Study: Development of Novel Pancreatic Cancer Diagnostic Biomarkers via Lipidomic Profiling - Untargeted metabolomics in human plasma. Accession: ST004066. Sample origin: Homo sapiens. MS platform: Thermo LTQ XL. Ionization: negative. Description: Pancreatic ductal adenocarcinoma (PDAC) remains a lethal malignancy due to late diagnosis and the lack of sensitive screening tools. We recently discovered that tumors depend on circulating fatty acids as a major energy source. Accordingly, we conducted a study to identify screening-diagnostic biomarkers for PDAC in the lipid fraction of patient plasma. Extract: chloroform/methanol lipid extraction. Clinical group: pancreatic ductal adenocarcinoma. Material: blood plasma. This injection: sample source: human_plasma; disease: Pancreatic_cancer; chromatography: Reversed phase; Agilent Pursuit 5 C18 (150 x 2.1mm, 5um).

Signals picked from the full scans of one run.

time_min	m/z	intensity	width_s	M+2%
4.22	369.203	4.8e4	4	-
4.23	271.227	9.3e5	4	-
4.23	339.214	1.3e5	4	-
4.23	269.211	9.4e4	6	-
4.23	313.237	4.6e4	3	-
4.25	277.216	1.1e5	5	-
4.26	180.972	8.8e4	13	-
4.26	361.192	4.1e4	3	-
4.26	387.192	4.0e4	3	-
4.28	436.281	3.0e5	5	-
4.28	524.333	1.6e5	5	-
4.29	419.300	1.0e5	4	-
4.29	465.339	9.7e4	8	-
4.30	495.313	4.6e4	4	-
4.31	297.242	1.4e5	6	-
4.33	554.344	1.0e5	5	-
4.35	427.189	4.3e4	2	-
4.35	370.294	3.7e4	2	-
4.35	343.993	3.3e4	4	-
4.36	462.297	1.4e5	4	-
4.36	248.959	8.7e4	10	-
4.36	337.193	4.2e4	2	-
4.36	316.946	3.0e4	4	-
4.37	253.216	6.1e4	2	-
4.37	293.174	3.8e4	9	-
4.38	526.349	1.2e5	4	-
4.38	479.354	1.1e5	7	-
4.40	363.208	9.0e4	3	-
4.41	327.232	3.9e6	4	2
4.41	283.242	2.3e5	4	-
4.41	395.218	1.9e5	5	-
4.42	411.208	7.5e4	3	-
4.42	655.470	6.8e4	3	-
4.42	373.237	6.4e4	3	-
4.43	569.363	6.1e4	3	-
4.43	480.308	5.2e4	2	-
4.44	628.321	7.0e4	4	-
4.45	745.606	1.1e5	9	-
4.46	670.579	5.8e4	4	-
4.47	303.232	1.1e6	4	-
4.49	112.985	6.1e5	5	-
4.49	349.261	3.5e5	3	-
4.50	465.302	9.6e5	4	-
4.50	359.290	8.1e5	3	-
4.50	493.370	1.8e5	3	-
4.50	669.576	1.8e5	7	-
4.52	299.258	2.9e5	3	-
4.52	389.207	2.1e5	5	-
4.52	368.315	1.2e5	3	-
4.53	279.232	1.2e6	4	-
4.53	325.237	1.5e5	3	-
4.54	363.208	3.0e5	5	-
4.55	568.359	7.6e5	7	-
4.55	480.307	5.5e5	4	-
4.56	329.247	6.6e5	4	-
4.56	453.205	6.7e4	2	-
4.57	479.372	8.2e4	5	-
4.57	413.224	6.2e4	2	-
4.62	218.971	2.1e4	4	-
4.63	507.385	2.9e4	6	-
4.63	445.330	2.0e4	3	-
4.66	313.237	3.0e4	3	-
4.68	415.223	2.2e4	3	-
4.71	367.245	3.4e4	3	-
4.73	299.258	3.9e5	5	-
4.73	626.342	7.2e4	3	-
4.74	464.312	2.6e5	4	-
4.74	327.289	1.4e5	7	-
4.75	596.331	7.2e5	5	-
4.75	580.337	1.5e5	5	-
4.75	355.262	1.0e5	2	-
4.75	373.305	9.8e4	3	-
4.75	293.174	6.4e4	4	-
4.75	297.242	3.5e5	5	-
4.75	441.393	8.8e4	4	-
4.76	365.207	1.6e5	5	-
4.76	447.331	1.5e5	4	-
4.76	305.247	8.6e4	4	-
4.77	339.208	1.6e5	5	-
4.78	255.232	2.0e5	4	-
4.79	325.273	3.7e5	4	-
4.80	248.959	1.0e5	16	-
4.81	180.972	1.4e5	13	-
4.83	112.985	9.6e5	13	-
4.83	331.262	3.6e5	4	-
4.83	391.223	1.5e5	8	-
4.83	473.346	7.3e4	2	-
4.83	409.367	6.0e4	4	-
4.83	139.007	5.1e4	6	-
4.83	343.993	4.8e4	23	-
4.83	349.235	4.6e4	5	-
4.84	327.253	3.0e5	4	-
4.84	365.223	2.0e5	7	-
4.84	421.367	5.9e4	3	-
4.85	281.247	1.7e6	4	-
4.88	344.279	1.0e5	6	-
4.88	397.367	9.5e4	4	-
4.88	380.315	5.5e4	4	-
4.90	293.174	4.9e4	5	-
4.90	396.346	2.8e4	5	-
